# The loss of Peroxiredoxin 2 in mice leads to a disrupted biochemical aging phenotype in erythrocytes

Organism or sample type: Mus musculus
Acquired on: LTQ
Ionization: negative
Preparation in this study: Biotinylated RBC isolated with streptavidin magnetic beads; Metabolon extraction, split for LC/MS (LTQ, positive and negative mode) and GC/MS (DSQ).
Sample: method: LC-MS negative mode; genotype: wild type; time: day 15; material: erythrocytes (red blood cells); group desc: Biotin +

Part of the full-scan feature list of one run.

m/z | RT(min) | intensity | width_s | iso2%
144.3 | 6.19 | 1.8e4 | 4 | -
762.6 | 6.19 | 1.7e4 | 5 | -
832.5 | 6.21 | 2.3e5 | 6 | -
749.0 | 6.21 | 2.7e4 | 6 | -
791.6 | 6.21 | 1.9e4 | 28 | -
818.2 | 6.21 | 6.7e4 | 9 | -
858.6 | 6.22 | 2.3e4 | 5 | -
735.1 | 6.22 | 2.1e4 | 5 | -
874.6 | 6.23 | 5.0e4 | 39 | -
833.5 | 6.24 | 9.8e4 | 7 | -
750.1 | 6.24 | 1.7e4 | 4 | -
854.4 | 6.25 | 1.4e5 | 3 | 18
876.6 | 6.25 | 1.9e4 | 5 | -
165.1 | 6.26 | 8.7e4 | 51 | -
820.2 | 6.26 | 3.0e4 | 6 | -
409.4 | 6.26 | 9.7e4 | 3 | -
167.1 | 6.28 | 1.6e4 | 48 | -
159.1 | 6.30 | 3.6e4 | 30 | -
106.2 | 6.32 | 1.9e4 | 2 | -
213.2 | 6.35 | 9.8e5 | 3 | 1
254.5 | 6.35 | 3.0e5 | 3 | -
145.0 | 6.35 | 1.4e5 | 9 | -
253.4 | 6.35 | 1.0e5 | 3 | -
228.9 | 6.35 | 3.0e4 | 6 | -
252.4 | 6.35 | 2.6e4 | 3 | -
190.3 | 6.35 | 2.4e4 | 7 | -
103.2 | 6.35 | 3.7e4 | 8 | -
102.2 | 6.35 | 2.6e4 | 7 | -
163.2 | 6.37 | 1.0e5 | 2 | -
121.1 | 6.37 | 6.9e4 | 10 | -
164.1 | 6.37 | 4.4e4 | 51 | -
243.2 | 6.37 | 2.7e4 | 12 | -
137.1 | 6.37 | 2.3e4 | 44 | -
364.3 | 6.37 | 2.2e4 | 2 | -
241.3 | 6.37 | 2.0e4 | 49 | -
259.0 | 6.37 | 2.0e4 | 5 | -
316.5 | 6.37 | 1.9e4 | 6 | -
162.2 | 6.37 | 1.6e4 | 10 | -
106.3 | 6.45 | 1.6e4 | 10 | -
106.4 | 7.02 | 1.8e4 | 11 | -
